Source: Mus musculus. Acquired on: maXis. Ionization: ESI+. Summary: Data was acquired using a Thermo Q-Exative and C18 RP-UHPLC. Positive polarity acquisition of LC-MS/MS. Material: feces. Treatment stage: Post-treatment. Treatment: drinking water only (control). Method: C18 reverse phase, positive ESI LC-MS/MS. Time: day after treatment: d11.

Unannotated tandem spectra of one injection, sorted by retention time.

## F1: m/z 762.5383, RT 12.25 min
<m_z>737.502 525.851 525.350 496.323 495.822 467.807 467.305 447.292 438.286 409.265 389.251 186.121 175.135 117.090</m_z>
<abundance>0.395 0.377 0.532 0.447 0.335 0.453 0.412 0.443 0.490 1.000 0.355 0.521 0.358 0.353</abundance>

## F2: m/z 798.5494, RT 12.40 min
<m_z>798.547 663.439 661.928 622.396 518.344 496.836 496.333 480.334 467.802 438.287 431.782 186.003 157.101 150.094</m_z>
<abundance>1.000 0.110 0.110 0.125 0.180 0.207 0.160 0.139 0.122 0.125 0.143 0.117 0.126 0.118</abundance>

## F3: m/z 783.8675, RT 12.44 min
<m_z>783.870 737.487 729.482 612.900 612.416 583.395 554.863 505.338 496.832 467.814 447.294 438.789 438.294 175.132</m_z>
<abundance>1.000 0.108 0.116 0.110 0.132 0.141 0.103 0.121 0.146 0.117 0.183 0.147 0.117 0.112</abundance>

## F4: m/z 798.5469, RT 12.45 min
<m_z>798.546 793.132 634.931 563.378 547.362 509.317 489.333 489.305 461.298 438.278 431.279 430.268 332.225 177.118</m_z>
<abundance>1.000 0.075 0.088 0.072 0.100 0.071 0.073 0.073 0.082 0.098 0.170 0.116 0.071 0.072</abundance>

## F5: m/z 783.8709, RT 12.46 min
<m_z>783.871 737.495 612.405 583.883 583.391 574.905 554.855 525.339 496.334 447.283 438.786 438.285 409.267 87.045</m_z>
<abundance>1.000 0.052 0.059 0.056 0.067 0.049 0.054 0.053 0.124 0.052 0.045 0.069 0.049 0.051</abundance>

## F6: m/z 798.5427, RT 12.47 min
<m_z>798.545 793.607 793.305 749.317 621.448 583.391 549.371 547.363 460.298 438.783 409.763 364.233 223.813 87.045</m_z>
<abundance>1.000 0.097 0.104 0.086 0.112 0.144 0.113 0.114 0.093 0.161 0.104 0.124 0.085 0.107</abundance>

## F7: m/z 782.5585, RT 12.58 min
<m_z>778.862 679.462 670.462 612.406 563.377 554.368 553.365 505.335 496.335 467.304 438.285 410.274 380.247 157.109</m_z>
<abundance>0.595 0.674 0.773 0.648 0.580 0.689 0.538 0.614 1.000 0.837 0.617 0.693 0.913 0.742</abundance>

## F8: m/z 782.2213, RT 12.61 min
<m_z>603.405 583.390 524.860 505.337 497.335 496.826 496.334 447.299 438.289 409.271 389.255 342.232 331.209 273.187</m_z>
<abundance>0.496 0.459 0.418 0.530 0.448 0.440 0.612 1.000 0.802 0.784 0.444 0.455 0.545 0.422</abundance>

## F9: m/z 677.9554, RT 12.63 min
<m_z>677.952 635.415 554.364 526.347 505.323 497.331 489.365 470.344 470.292 380.268 343.027 340.168 325.219 299.196</m_z>
<abundance>1.000 0.283 0.301 0.268 0.271 0.312 0.268 0.338 0.327 0.260 0.268 0.271 0.275 0.297</abundance>

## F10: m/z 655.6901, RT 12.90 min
<m_z>655.693 653.391 635.735 622.492 563.371 551.692 525.853 504.847 467.314 438.798 417.220 357.751 278.193 186.126</m_z>
<abundance>1.000 0.161 0.181 0.202 0.173 0.193 0.181 0.176 0.166 0.164 0.169 0.157 0.171 0.178</abundance>

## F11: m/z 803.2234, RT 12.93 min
<m_z>803.221 554.881 526.852 525.347 467.319 438.287 409.772 389.248 380.244 379.740 301.214 186.124 99.081 97.065</m_z>
<abundance>1.000 0.169 0.105 0.174 0.132 0.152 0.134 0.146 0.155 0.165 0.104 0.219 0.110 0.150</abundance>

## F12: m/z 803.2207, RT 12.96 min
<m_z>803.223 762.745 680.460 496.333 438.295 429.284 381.237 380.251 351.230 329.044 313.196 248.180 247.826 157.123</m_z>
<abundance>1.000 0.104 0.118 0.134 0.106 0.119 0.095 0.254 0.117 0.098 0.103 0.122 0.098 0.119</abundance>

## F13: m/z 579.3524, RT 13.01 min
<m_z>579.353 577.051 552.252 443.146 413.241 379.124 373.230 361.165 343.212 327.075 311.124 280.965 249.060 122.847</m_z>
<abundance>1.000 0.077 0.081 0.082 0.074 0.098 0.167 0.075 0.081 0.077 0.141 0.077 0.099 0.089</abundance>

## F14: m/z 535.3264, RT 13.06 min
<m_z>535.324 533.257 425.146 345.191 339.160 329.228 301.211 283.102 269.029 206.994 199.050 184.977 158.993 158.964</m_z>
<abundance>1.000 0.144 0.155 0.102 0.112 0.098 0.234 0.093 0.122 0.093 0.102 0.112 0.093 0.152</abundance>

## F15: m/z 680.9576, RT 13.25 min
<m_z>680.950 662.163 649.922 584.366 516.341 507.995 429.292 381.225 352.214 333.200 327.225 233.083 210.126 191.045</m_z>
<abundance>1.000 0.414 0.567 0.345 0.370 0.370 0.370 0.360 0.355 0.379 0.453 0.409 0.444 0.360</abundance>

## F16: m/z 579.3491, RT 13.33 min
<m_z>579.351 443.137 428.179 373.224 328.236 327.225 277.069 252.883 251.015 189.014 184.075 170.862 111.008 107.963</m_z>
<abundance>1.000 0.115 0.109 0.095 0.143 0.178 0.098 0.089 0.096 0.099 0.103 0.092 0.100 0.098</abundance>

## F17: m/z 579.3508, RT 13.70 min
<m_z>579.350 533.447 511.097 423.803 371.189 364.061 340.208 327.224 275.161 221.005 186.047 183.063 141.055 139.041</m_z>
<abundance>1.000 0.092 0.100 0.095 0.092 0.100 0.115 0.132 0.110 0.128 0.088 0.093 0.098 0.103</abundance>
